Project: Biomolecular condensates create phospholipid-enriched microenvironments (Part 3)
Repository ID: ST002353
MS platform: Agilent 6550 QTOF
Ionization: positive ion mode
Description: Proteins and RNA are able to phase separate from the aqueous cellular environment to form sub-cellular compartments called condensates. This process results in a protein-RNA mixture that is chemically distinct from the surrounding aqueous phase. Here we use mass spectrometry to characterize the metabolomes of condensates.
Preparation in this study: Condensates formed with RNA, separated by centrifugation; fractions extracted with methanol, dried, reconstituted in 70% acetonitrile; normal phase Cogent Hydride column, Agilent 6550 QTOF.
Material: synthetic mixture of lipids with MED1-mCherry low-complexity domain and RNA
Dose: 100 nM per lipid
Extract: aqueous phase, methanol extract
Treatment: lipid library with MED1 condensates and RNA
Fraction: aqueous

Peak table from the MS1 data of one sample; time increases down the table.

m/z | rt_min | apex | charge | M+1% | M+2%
420.327 | 28.20 | 2.0e4 | - | - | -
310.119 | 28.20 | 2.0e4 | - | - | -
280.158 | 28.20 | 1.4e4 | - | - | -
283.260 | 28.20 | 1.3e4 | - | - | -
179.101 | 28.20 | 1.3e4 | - | - | -
217.115 | 28.20 | 1.1e4 | - | - | -
211.163 | 28.20 | 1.0e4 | - | - | -
263.231 | 28.23 | 4.5e4 | - | - | -
249.215 | 28.23 | 3.8e4 | - | - | -
282.273 | 28.23 | 2.2e4 | - | - | -
341.192 | 28.23 | 2.1e4 | - | - | -
299.157 | 28.23 | 1.9e4 | - | - | -
333.162 | 28.23 | 1.7e4 | - | - | -
223.115 | 28.23 | 1.6e4 | - | - | -
261.215 | 28.23 | 1.4e4 | - | - | -
291.224 | 28.23 | 1.3e4 | - | - | -
123.075 | 28.23 | 1.3e4 | - | - | -
253.209 | 28.23 | 1.2e4 | - | - | -
229.174 | 28.23 | 1.2e4 | - | - | -
249.141 | 28.23 | 9.3e3 | - | - | -
163.033 | 28.25 | 3.0e4 | - | - | -
199.163 | 28.25 | 1.9e4 | - | - | -
275.231 | 28.25 | 1.3e4 | - | - | -
232.149 | 28.25 | 1.2e4 | - | - | -
314.091 | 28.25 | 1.2e4 | - | - | -
149.054 | 28.26 | 4.2e4 | - | - | -
306.124 | 28.26 | 2.5e4 | - | - | -
205.153 | 28.26 | 2.3e4 | - | - | -
241.210 | 28.26 | 2.3e4 | - | - | -
95.080 | 28.26 | 2.0e4 | - | - | -
282.238 | 28.26 | 1.4e4 | - | - | -
109.096 | 28.26 | 1.4e4 | - | - | -
229.083 | 28.26 | 1.1e4 | - | - | -
296.211 | 28.28 | 3.2e4 | - | - | -
162.094 | 28.28 | 2.9e4 | - | - | -
181.044 | 28.28 | 2.2e4 | - | - | -
132.060 | 28.28 | 2.2e4 | - | - | -
171.133 | 28.28 | 2.0e4 | - | - | -
155.101 | 28.28 | 1.7e4 | - | - | -
175.105 | 28.28 | 1.6e4 | - | - | -
247.200 | 28.28 | 1.5e4 | - | - | -
258.171 | 28.28 | 1.4e4 | - | - | -
181.116 | 28.28 | 1.4e4 | - | - | -
198.151 | 28.28 | 1.3e4 | - | - | -
195.168 | 28.28 | 1.3e4 | - | - | -
275.159 | 28.28 | 1.3e4 | - | - | -
201.082 | 28.28 | 1.2e4 | - | - | -
261.243 | 28.33 | 1.6e4 | - | - | -
181.160 | 28.33 | 1.3e4 | - | - | -
283.264 | 28.33 | 1.2e4 | - | - | -
229.181 | 28.33 | 9.7e3 | - | - | -
219.105 | 28.35 | 1.8e4 | - | - | -
275.250 | 28.35 | 1.2e4 | - | - | -
223.125 | 28.40 | 1.5e4 | - | - | -
275.257 | 28.40 | 1.1e4 | - | - | -
228.233 | 28.40 | 1.1e4 | - | - | -
249.147 | 28.40 | 1.0e4 | - | - | -
638.100 | 28.40 | 1.0e4 | - | - | -
121.064 | 28.40 | 9.7e3 | - | - | -
227.129 | 28.43 | 1.2e4 | - | - | -
111.081 | 28.43 | 1.1e4 | - | - | -
279.230 | 28.46 | 1.0e4 | - | - | -
232.156 | 28.53 | 1.1e4 | - | - | -
229.175 | 28.55 | 1.1e4 | - | - | -
638.099 | 28.55 | 1.0e4 | - | - | -
386.253 | 28.56 | 1.0e4 | - | - | -
261.237 | 28.58 | 1.5e4 | - | - | -
111.081 | 28.63 | 1.1e4 | - | - | -
279.231 | 28.71 | 1.1e4 | - | - | -
268.229 | 28.71 | 1.1e4 | - | - | -
281.250 | 28.71 | 1.0e4 | - | - | -
241.146 | 28.71 | 9.7e3 | - | - | -
313.147 | 28.74 | 1.0e4 | - | - | -
215.163 | 28.74 | 9.8e3 | - | - | -
223.126 | 28.76 | 1.4e4 | - | - | -
283.267 | 28.76 | 1.2e4 | - | - | -
121.064 | 28.78 | 1.1e4 | - | - | -
259.199 | 28.79 | 1.7e4 | - | - | -
275.257 | 28.83 | 1.1e4 | - | - | -
227.130 | 28.91 | 1.3e4 | - | - | -
275.166 | 28.93 | 1.3e4 | - | - | -
